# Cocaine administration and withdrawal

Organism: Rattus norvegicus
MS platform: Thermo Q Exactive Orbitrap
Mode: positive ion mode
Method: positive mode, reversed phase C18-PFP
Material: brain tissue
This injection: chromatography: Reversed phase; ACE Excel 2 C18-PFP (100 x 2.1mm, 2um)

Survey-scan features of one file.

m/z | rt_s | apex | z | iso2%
146.2 | 30 | 1.0e6 | - | -
154.8 | 31 | 1.3e5 | - | -
164.9 | 32 | 5.5e5 | - | -
105.1 | 32 | 1.2e6 | 1 | -
136.9 | 32 | 7.9e5 | - | -
162.8 | 32 | 4.7e5 | - | -
119.1 | 32 | 2.5e5 | - | -
166.1 | 32 | 2.4e5 | - | -
164.2 | 32 | 2.0e5 | - | -
123.0 | 33 | 8.4e6 | 1 | 14
150.9 | 33 | 4.3e6 | 1 | 17
166.9 | 33 | 5.1e5 | - | -
220.9 | 33 | 4.7e5 | 1 | -
219.9 | 33 | 4.3e5 | - | -
178.9 | 33 | 2.5e5 | - | -
138.1 | 33 | 2.3e5 | - | -
149.0 | 33 | 1.6e5 | - | -
121.1 | 33 | 1.3e5 | - | -
218.8 | 33 | 1.4e6 | - | -
139.0 | 33 | 4.6e5 | - | -
133.0 | 33 | 3.9e5 | 1 | -
232.8 | 33 | 2.0e5 | - | -
89.3 | 33 | 1.7e5 | - | -
246.8 | 33 | 1.4e5 | - | -
103.3 | 34 | 4.4e5 | - | -
145.0 | 34 | 2.9e5 | - | -
234.7 | 34 | 2.0e5 | 1 | 18
147.2 | 34 | 4.1e6 | 1 | -
185.1 | 36 | 2.4e5 | - | -
275.0 | 36 | 2.3e5 | - | -
97.1 | 36 | 1.6e5 | - | -
81.2 | 36 | 1.3e5 | - | -
207.0 | 36 | 3.0e5 | - | -
274.9 | 36 | 2.2e5 | - | -
510.7 | 36 | 1.5e5 | - | -
290.9 | 36 | 1.3e5 | - | -
168.9 | 37 | 6.3e5 | - | -
191.0 | 37 | 4.4e5 | - | -
107.1 | 37 | 4.4e5 | - | -
342.8 | 37 | 1.8e5 | - | -
358.9 | 37 | 1.5e5 | - | -
326.9 | 37 | 1.4e5 | - | -
494.7 | 37 | 1.3e5 | 1 | -
194.1 | 37 | 3.4e5 | - | -
178.2 | 37 | 1.7e5 | - | -
213.2 | 38 | 3.8e5 | - | -
197.2 | 38 | 2.3e5 | - | -
84.1 | 38 | 1.6e5 | - | -
175.2 | 38 | 7.5e6 | 1 | -
156.1 | 38 | 1.4e6 | 1 | -
128.1 | 38 | 3.0e5 | - | -
104.2 | 38 | 2.2e7 | 1 | 3
224.1 | 38 | 4.9e5 | 1 | -
170.2 | 38 | 2.8e5 | - | -
266.2 | 38 | 2.1e5 | - | -
178.9 | 39 | 1.0e6 | - | -
151.0 | 39 | 3.9e5 | - | -
215.0 | 39 | 3.7e5 | - | -
133.2 | 39 | 1.4e5 | - | -
134.2 | 39 | 1.4e5 | - | -
90.1 | 39 | 2.5e7 | 1 | -
216.1 | 39 | 5.8e5 | 1 | -
184.2 | 39 | 4.6e5 | - | -
277.0 | 39 | 9.9e5 | 1 | -
269.9 | 39 | 5.8e5 | - | -
209.0 | 39 | 1.7e5 | 1 | -
258.2 | 40 | 5.5e6 | 1 | 2
162.2 | 40 | 4.4e6 | 1 | -
120.1 | 40 | 2.2e6 | - | -
276.2 | 40 | 2.6e5 | - | -
306.9 | 40 | 2.5e5 | 1 | -
132.2 | 40 | 2.2e5 | - | -
299.9 | 40 | 1.9e5 | 1 | -
148.1 | 40 | 8.5e6 | 1 | 5
198.2 | 40 | 7.4e5 | 1 | -
208.0 | 40 | 2.4e5 | - | -
291.2 | 40 | 2.2e5 | 1 | 10
333.7 | 40 | 1.6e5 | - | -
265.1 | 40 | 1.5e5 | - | -
334.8 | 41 | 4.4e5 | 1 | -
327.7 | 41 | 3.1e5 | 1 | -
252.1 | 41 | 5.8e5 | 1 | -
121.2 | 41 | 5.1e5 | 1 | -
169.2 | 41 | 4.5e5 | - | -
248.1 | 41 | 1.8e5 | - | -
349.9 | 41 | 1.7e5 | 1 | -
241.1 | 41 | 1.4e5 | - | -
357.0 | 41 | 1.4e5 | 1 | -
166.1 | 41 | 1.1e6 | 1 | 8
118.2 | 41 | 8.9e5 | 1 | -
170.1 | 41 | 4.8e5 | 1 | -
205.2 | 41 | 2.4e5 | 1 | -
465.8 | 41 | 1.7e5 | 1 | 17
188.0 | 41 | 1.6e5 | - | -
183.1 | 41 | 1.4e5 | - | -
286.0 | 42 | 1.2e6 | 1 | -
278.9 | 42 | 1.1e6 | 1 | 13
285.3 | 42 | 5.0e5 | - | -
472.8 | 42 | 1.8e5 | 1 | -
181.0 | 42 | 1.3e5 | - | -
